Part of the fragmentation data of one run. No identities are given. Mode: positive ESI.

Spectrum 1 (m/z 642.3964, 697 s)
140.108:8 141.113:2 147.115:2 162.090:7 175.115:2 185.154:2 225.067:2 228.956:2 279.230:1 302.203:2 317.116:2 336.284:1 364.166:7 365.174:3 366.171:2 367.223:2 408.202:2 441.303:2 503.281:3 521.372:2 539.519:2 621.435:1 622.393:3 639.380:2 639.498:2 640.388:3 640.522:2 642.389:100

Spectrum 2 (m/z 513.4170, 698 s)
123.093:5 163.999:4 175.059:4 197.138:3 210.119:4 238.226:3 259.246:4 414.261:3 500.866:4 510.267:3 510.327:3 511.255:8 511.359:54 511.476:4 513.413:100

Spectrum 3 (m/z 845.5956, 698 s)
109.100:4 171.011:4 290.275:4 315.159:10 427.281:81 428.285:39 429.290:5 439.283:14 439.351:10 441.297:100 442.302:31 443.304:5 786.500:5 843.541:5

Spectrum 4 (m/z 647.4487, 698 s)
139.141:6 140.107:10 155.111:5 162.085:11 215.138:5 225.259:5 235.134:8 263.128:7 343.853:5 366.162:15 367.166:5 396.192:13 398.189:10 505.285:5 507.291:4 587.402:6 627.413:5 632.634:12 643.393:5 644.387:100 645.392:60 645.490:14 645.590:5 647.445:82

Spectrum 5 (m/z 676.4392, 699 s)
140.106:4 189.088:2 215.065:2 221.080:2 237.075:3 239.094:2 261.072:2 279.090:3 322.153:2 378.177:2 396.190:46 396.299:2 397.198:11 398.189:17 399.196:7 617.400:3 618.405:2 673.450:3 673.505:3 674.416:3 674.464:4 674.540:2 676.433:100

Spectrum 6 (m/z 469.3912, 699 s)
203.175:3 427.285:21 427.339:3 428.289:6 429.284:5 436.224:2 461.186:3 467.331:3 469.385:100

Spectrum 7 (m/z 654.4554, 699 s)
95.082:7 107.087:11 121.101:7 123.081:9 140.106:41 149.098:15 155.108:20 158.116:30 172.133:25 173.137:8 179.108:7 185.071:6 190.142:24 216.127:8 263.239:8 312.309:7 353.160:6 356.201:23 358.196:13 374.211:57 375.213:17 376.209:28 377.219:10 392.219:13 651.419:13 652.415:11 652.491:9 654.450:100

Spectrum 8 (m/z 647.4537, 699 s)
109.104:4 113.136:5 122.098:5 123.077:8 150.097:5 199.116:5 211.145:5 236.064:4 238.156:5 264.265:6 361.230:5 362.297:4 366.152:8 396.191:9 505.282:7 519.354:5 538.335:5 607.076:5 632.626:5 643.392:15 644.282:6 644.391:100 645.391:68 645.485:17 647.449:80

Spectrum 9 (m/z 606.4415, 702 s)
71.028:8 135.077:11 139.112:8 146.121:10 173.095:10 187.150:8 189.126:9 190.122:8 220.129:11 234.153:12 235.130:10 258.153:9 276.158:25 280.158:15 299.258:8 304.155:8 322.164:54 322.213:10 323.166:14 335.247:9 362.270:9 434.289:15 435.291:12 546.419:10 547.430:10 603.414:29 604.416:27 606.435:100

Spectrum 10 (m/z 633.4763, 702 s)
135.124:4 140.109:7 141.073:5 163.146:9 228.177:5 269.150:6 319.217:4 327.177:5 335.302:5 356.201:7 360.282:4 377.228:5 381.327:4 382.277:4 396.184:7 439.279:3 441.305:5 577.455:10 578.461:6 599.413:6 621.270:5 621.407:3 630.418:5 631.320:4 631.446:11 631.502:8 631.539:7 633.470:100

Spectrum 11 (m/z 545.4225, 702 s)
121.101:40 124.086:47 126.068:53 130.112:48 131.086:39 142.056:46 145.104:41 175.143:37 191.182:49 199.096:74 209.134:47 232.230:50 279.233:35 293.211:32 333.171:61 542.401:59 543.396:100 543.452:51

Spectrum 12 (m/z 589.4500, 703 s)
119.085:5 142.060:4 156.078:6 163.120:4 171.114:11 175.109:6 177.163:8 193.049:19 212.059:4 331.148:4 441.296:5 463.296:7 479.258:7 536.327:7 571.440:4 587.424:12 587.491:12 589.441:100

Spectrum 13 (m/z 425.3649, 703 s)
113.108:2 160.133:2 291.109:2 353.226:1 368.247:1 407.376:2 423.216:1 425.361:100

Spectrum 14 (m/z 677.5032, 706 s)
109.106:3 127.037:4 165.091:3 171.082:4 184.109:4 193.089:5 237.075:3 238.085:3 239.089:8 251.098:3 277.213:3 280.192:3 290.183:3 293.170:4 297.099:4 396.189:10 397.191:4 397.246:3 398.199:8 441.296:4 479.372:3 529.335:3 551.367:3 617.407:4 674.411:4 674.466:8 675.459:7 677.496:100

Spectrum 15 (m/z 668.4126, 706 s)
73.015:8 133.084:14 140.109:7 141.110:15 162.086:6 225.065:7 249.159:8 326.165:8 328.220:6 348.220:8 354.102:8 359.035:6 359.155:6 365.166:12 398.186:10 429.090:12 441.297:8 492.458:9 498.338:8 610.457:7 648.527:6 649.502:6 664.446:6 665.431:14 665.537:8 666.437:18 666.514:6 668.404:100

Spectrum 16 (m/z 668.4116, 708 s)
113.970:8 132.066:8 140.108:14 149.049:7 162.087:7 177.091:8 199.166:8 251.125:10 258.200:8 281.044:17 355.076:11 359.024:9 364.169:12 366.163:9 387.132:9 424.272:8 425.299:10 429.089:17 430.091:8 456.298:8 529.297:10 529.372:9 655.508:10 664.433:8 665.400:8 665.469:18 666.428:8 668.403:100

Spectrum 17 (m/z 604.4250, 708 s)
143.086:5 157.094:4 161.131:8 185.102:3 186.100:4 250.167:3 253.065:8 295.251:4 323.165:5 324.094:3 413.805:5 416.278:5 464.380:3 467.367:5 485.377:11 541.307:5 546.413:3 587.477:4 589.442:6 600.379:3 601.408:7 601.462:10 601.538:5 602.270:3 602.464:9 602.530:7 604.419:100

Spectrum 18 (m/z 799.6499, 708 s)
184.071:4 311.287:7 317.022:6 333.113:6 378.269:6 381.333:100 382.337:34 386.271:6 441.301:18 442.298:6 443.299:4 795.594:8 796.483:5 797.488:8 797.591:5

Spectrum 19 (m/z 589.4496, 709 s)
95.084:3 121.067:3 139.074:3 149.093:2 156.074:3 167.068:2 173.077:4 175.080:3 185.078:5 186.088:3 193.125:2 195.063:3 199.094:2 211.060:2 213.075:9 215.091:3 267.131:2 277.184:2 367.130:3 449.266:2 463.303:7 479.262:3 481.281:3 503.246:7 586.506:2 587.425:6 587.514:3 589.443:100

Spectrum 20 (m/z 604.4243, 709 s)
140.109:4 163.146:3 165.132:3 165.165:3 185.111:4 187.144:2 197.128:3 207.100:3 241.139:4 259.153:4 282.256:3 304.144:2 306.168:3 322.167:4 379.187:4 421.248:4 434.286:3 467.375:3 485.368:7 486.376:2 493.266:4 601.399:3 601.457:8 601.546:4 602.464:4 602.528:3 604.417:100

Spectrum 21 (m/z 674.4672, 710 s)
64.960:32 95.090:18 161.098:14 167.077:16 172.121:15 201.125:16 239.088:20 243.115:17 251.098:16 273.820:17 279.083:14 291.228:20 294.135:29 303.262:16 335.219:23 374.210:18 391.296:18 396.198:36 442.175:18 473.200:16 577.524:20 655.517:16 671.399:14 671.537:23 672.445:27 672.488:27 672.541:57 674.461:100

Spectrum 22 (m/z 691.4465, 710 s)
165.091:5 177.093:7 205.086:17 206.097:7 214.143:5 223.097:10 233.084:7 234.084:5 251.093:29 268.137:6 269.102:14 279.159:9 351.350:5 374.215:7 480.336:6 519.297:11 520.307:6 575.357:6 579.326:6 580.341:7 631.422:12 632.431:5 633.438:8 673.561:6 688.478:11 689.499:13 689.572:5 691.438:100

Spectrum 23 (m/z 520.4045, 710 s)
121.064:8 130.079:7 131.084:5 149.097:5 149.120:6 153.088:5 163.117:10 183.083:6 191.109:22 206.083:6 208.137:6 218.125:7 219.100:8 220.109:6 226.232:6 228.157:7 250.141:24 251.150:11 271.154:21 278.138:13 294.263:7 297.157:6 397.287:12 408.271:8 419.337:7 503.325:6 518.420:6 520.402:100

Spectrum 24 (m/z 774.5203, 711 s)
79.895:8 139.110:8 167.095:9 193.084:9 270.144:14 277.109:11 288.158:20 295.117:19 296.104:9 302.173:10 310.160:8 334.162:46 335.177:11 336.014:9 345.256:8 356.683:9 519.289:11 567.413:9 656.418:11 663.386:14 696.509:8 712.486:13 713.476:8 714.492:16 716.502:9 771.524:11 772.495:39 774.514:100

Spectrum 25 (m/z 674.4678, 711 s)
121.063:45 140.108:19 165.091:23 181.097:18 193.068:19 214.116:20 222.108:18 228.092:21 294.130:16 313.087:17 335.221:32 336.222:25 339.200:24 344.191:19 391.285:33 396.194:24 406.420:19 421.256:24 477.314:23 529.372:20 550.128:18 655.515:19 670.476:22 671.407:23 671.468:31 672.443:18 672.520:36 674.460:100

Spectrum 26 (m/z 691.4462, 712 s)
159.082:6 161.095:4 187.077:4 205.084:21 206.088:5 207.101:3 233.079:8 234.085:5 251.093:42 252.093:5 269.102:16 311.289:3 325.161:10 407.168:6 408.180:4 419.315:5 459.264:5 519.291:19 520.296:6 571.389:3 576.356:4 579.313:4 631.417:18 632.431:6 687.489:4 688.468:16 689.477:13 691.440:100

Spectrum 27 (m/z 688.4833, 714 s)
140.107:8 187.076:12 189.090:12 205.086:35 215.066:10 223.093:18 233.081:25 234.143:9 251.091:100 252.095:14 269.103:27 271.113:7 307.158:8 325.163:14 407.165:10 459.272:7 516.331:7 519.288:13 520.297:10 523.238:7 576.356:12 609.442:13 631.419:29 632.428:9 685.359:9 685.434:10 686.460:21 688.476:53

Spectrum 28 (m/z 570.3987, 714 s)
121.085:6 123.079:9 133.086:7 139.082:7 140.106:100 141.109:10 150.128:6 152.033:7 161.146:6 163.070:7 198.135:6 285.134:6 293.218:10 306.203:7 307.199:7 315.177:9 319.222:7 324.219:6 342.180:12 344.186:10 360.187:7 361.197:6 441.319:7 442.315:6 567.461:8 568.490:13 568.553:7 570.395:10

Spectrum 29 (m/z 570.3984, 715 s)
123.083:5 137.062:6 140.107:100 141.110:9 148.835:7 149.096:5 165.053:5 193.050:8 247.199:7 254.247:7 259.109:7 267.125:11 283.268:7 311.298:5 315.180:13 316.183:7 342.180:15 353.658:9 360.196:14 361.194:5 419.161:5 441.311:5 550.477:8 567.362:8 568.551:16 570.398:16

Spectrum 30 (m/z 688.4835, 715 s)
177.090:17 187.074:13 188.078:12 205.088:36 206.092:10 207.100:9 215.073:8 223.097:19 233.080:29 234.083:10 251.091:100 252.097:17 269.101:51 270.100:12 325.162:31 407.165:10 459.272:10 515.331:8 519.292:20 520.298:12 571.400:9 574.333:10 576.356:12 579.311:10 631.414:34 632.420:15 686.456:37 688.475:79

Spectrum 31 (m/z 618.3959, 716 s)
139.143:4 140.107:15 141.115:4 162.092:6 163.165:4 191.179:4 201.063:4 207.109:7 311.250:7 342.222:3 345.213:5 347.214:3 360.194:3 364.163:8 366.161:3 572.386:3 598.410:4 600.473:6 615.396:5 615.469:4 615.547:4 616.422:5 616.534:4 616.577:5 616.705:4 618.393:100

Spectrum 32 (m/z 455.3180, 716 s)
137.054:6 175.017:9 308.152:6 354.376:4 355.372:4 393.322:5 413.270:8 438.220:6 453.197:5 453.236:4 453.297:15 453.374:9 455.315:100

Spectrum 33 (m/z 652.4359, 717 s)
105.040:9 123.080:17 159.118:12 172.135:13 189.131:9 225.133:9 264.265:16 302.204:9 306.206:7 319.254:9 358.205:8 396.191:52 397.200:12 398.192:10 399.186:12 441.307:9 450.428:10 456.274:8 632.635:19 633.632:9 634.625:9 636.434:8 649.360:8 649.445:13 650.297:7 650.420:14 650.458:14 652.432:100

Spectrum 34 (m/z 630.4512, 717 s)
109.101:12 121.104:23 140.108:83 145.105:12 158.118:22 172.131:15 175.112:28 184.115:15 185.131:14 190.144:16 236.092:16 238.194:14 303.156:24 303.207:17 356.198:21 373.218:16 374.210:32 376.209:19 378.169:15 380.172:21 531.460:12 627.429:14 627.467:26 627.556:20 628.436:27 628.510:26 628.551:20 630.445:100

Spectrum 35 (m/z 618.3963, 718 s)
140.103:4 141.111:1 162.093:2 199.123:2 283.157:2 314.376:2 319.228:2 341.226:2 364.166:7 365.171:2 366.164:2 479.288:3 481.288:3 482.290:2 483.562:2 523.482:2 581.441:2 583.432:2 596.883:2 598.406:2 599.415:1 615.448:2 615.484:3 615.561:2 616.429:4 616.518:2 616.576:1 618.390:100

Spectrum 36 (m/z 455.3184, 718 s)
105.070:2 133.101:3 173.089:3 175.016:8 354.375:6 413.271:9 452.219:3 453.222:2 453.303:4 453.414:2 455.314:100

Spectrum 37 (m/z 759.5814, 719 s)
109.106:4 122.098:5 140.103:3 147.122:4 161.108:5 208.962:4 218.126:3 339.135:3 341.167:4 384.260:3 494.342:6 496.446:5 518.306:5 535.316:14 536.339:8 556.263:4 566.412:5 619.392:6 647.450:26 648.447:8 648.536:3 649.455:7 727.513:4 755.534:3 755.685:8 757.527:6 759.572:100

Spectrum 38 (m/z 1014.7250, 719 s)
79.026:7 91.877:8 140.107:95 141.108:11 149.022:29 158.114:9 167.041:8 187.071:8 275.164:16 276.168:11 324.219:9 326.171:9 342.184:25 419.316:84 420.313:33 421.324:9 441.284:9 596.406:100 597.413:52 598.399:26 598.471:10 600.489:11 601.428:7 604.759:9 605.392:8 1011.605:8 1012.676:11 1014.724:12

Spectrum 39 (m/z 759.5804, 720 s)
111.120:6 170.100:5 184.073:4 377.198:6 380.205:4 392.272:4 423.205:6 448.346:5 520.368:7 535.326:6 557.403:8 605.402:4 647.445:27 648.449:7 755.522:4 757.513:8 757.562:6 757.651:6 759.572:100

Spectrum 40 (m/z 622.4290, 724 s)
96.044:4 140.107:100 141.110:10 158.116:6 245.220:4 306.205:4 307.216:5 324.221:15 342.185:18 343.180:5 343.236:4 344.185:17 360.192:23 361.193:5 362.193:5 482.395:4 619.442:7 619.516:5 620.431:10 622.425:13

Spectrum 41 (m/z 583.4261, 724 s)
133.066:40 147.113:11 161.059:26 162.062:12 179.070:34 189.053:34 192.140:12 197.085:13 206.882:10 207.065:44 218.069:9 219.115:10 225.076:100 226.077:32 251.202:11 264.126:14 269.109:11 281.139:32 299.147:42 300.150:14 301.153:13 337.197:18 338.200:14 411.278:41 412.276:14 467.342:11 580.376:9 581.377:17

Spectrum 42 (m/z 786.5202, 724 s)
254.156:5 272.165:6 282.153:6 283.153:6 300.160:15 301.163:6 318.170:10 319.171:7 328.152:14 346.162:22 347.168:10 364.173:8 379.215:6 420.247:5 442.219:6 510.186:8 554.329:10 593.418:5 614.363:12 666.472:10 675.385:5 706.535:5 726.485:11 727.517:12 728.512:6 783.548:5 784.552:6 786.509:100

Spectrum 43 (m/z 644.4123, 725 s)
95.100:2 140.108:2 141.112:6 162.089:4 172.130:2 178.125:2 221.048:2 276.800:2 325.725:2 356.203:3 364.165:7 366.160:2 374.211:9 375.211:3 376.207:3 408.250:2 505.307:5 536.355:2 599.431:3 624.426:4 628.609:2 641.260:4 641.323:4 641.474:3 642.251:6 642.467:5 642.596:2 644.406:100

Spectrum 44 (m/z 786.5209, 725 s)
146.117:4 245.150:4 254.156:4 272.163:5 273.151:5 282.146:4 283.155:9 291.204:5 300.162:9 301.163:6 318.172:13 328.155:5 333.209:6 346.167:27 347.169:5 364.183:7 365.179:4 374.224:4 503.226:4 554.352:6 614.364:10 615.376:6 666.465:7 726.493:14 727.505:12 728.510:6 783.632:5 786.513:100

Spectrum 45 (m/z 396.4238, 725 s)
109.100:5 131.085:10 145.104:8 213.167:6 339.327:7 396.420:100

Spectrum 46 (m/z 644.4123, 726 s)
121.100:3 140.105:8 156.084:6 162.090:5 207.215:4 215.085:3 225.058:6 306.209:5 358.203:3 359.201:8 364.159:11 366.168:4 374.213:14 375.216:6 376.212:4 377.205:4 389.230:3 455.308:5 499.381:3 561.474:3 624.415:4 625.509:3 627.445:4 641.259:7 641.469:3 641.572:5 642.456:8 644.407:100

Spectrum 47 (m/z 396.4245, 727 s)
147.117:7 394.809:8 396.420:100

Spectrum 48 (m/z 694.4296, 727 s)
140.111:12 157.097:8 171.127:8 176.153:9 233.084:16 251.092:17 261.122:10 305.191:8 320.147:11 360.197:12 364.164:9 371.210:8 386.218:11 415.135:8 441.260:10 478.868:8 525.298:8 555.346:8 632.450:17 638.278:8 655.318:15 658.424:8 691.452:25 691.509:47 691.591:8 692.461:18 692.513:30 694.424:100

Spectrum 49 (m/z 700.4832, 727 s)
158.113:5 190.144:6 229.126:4 246.154:6 247.148:5 256.133:12 265.109:6 274.152:9 292.155:6 302.140:20 317.174:6 320.153:30 321.152:11 377.215:4 416.198:7 455.306:6 472.258:4 528.327:24 529.331:13 584.405:4 588.353:4 589.360:4 639.495:5 640.451:41 641.455:20 697.487:4 698.469:11 700.476:100

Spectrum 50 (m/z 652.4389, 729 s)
396.192:99 397.195:13 398.188:28 399.190:11 652.431:100

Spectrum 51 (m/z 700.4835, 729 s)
140.106:2 165.050:3 228.136:3 229.123:2 246.147:4 256.133:11 257.136:4 261.107:3 274.141:9 275.147:4 292.151:5 293.157:2 302.138:5 317.170:4 320.148:16 321.150:5 416.212:3 417.202:2 528.329:17 529.330:6 584.403:2 588.348:6 589.348:3 640.452:17 641.459:5 642.458:3 696.499:2 700.475:100

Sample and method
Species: Cyanobacteria
MS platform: maXis
Preparation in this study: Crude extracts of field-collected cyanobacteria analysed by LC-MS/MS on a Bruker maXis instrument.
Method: maXis LC-MS/MS
Material: field-collected marine cyanobacteria crude extract
Data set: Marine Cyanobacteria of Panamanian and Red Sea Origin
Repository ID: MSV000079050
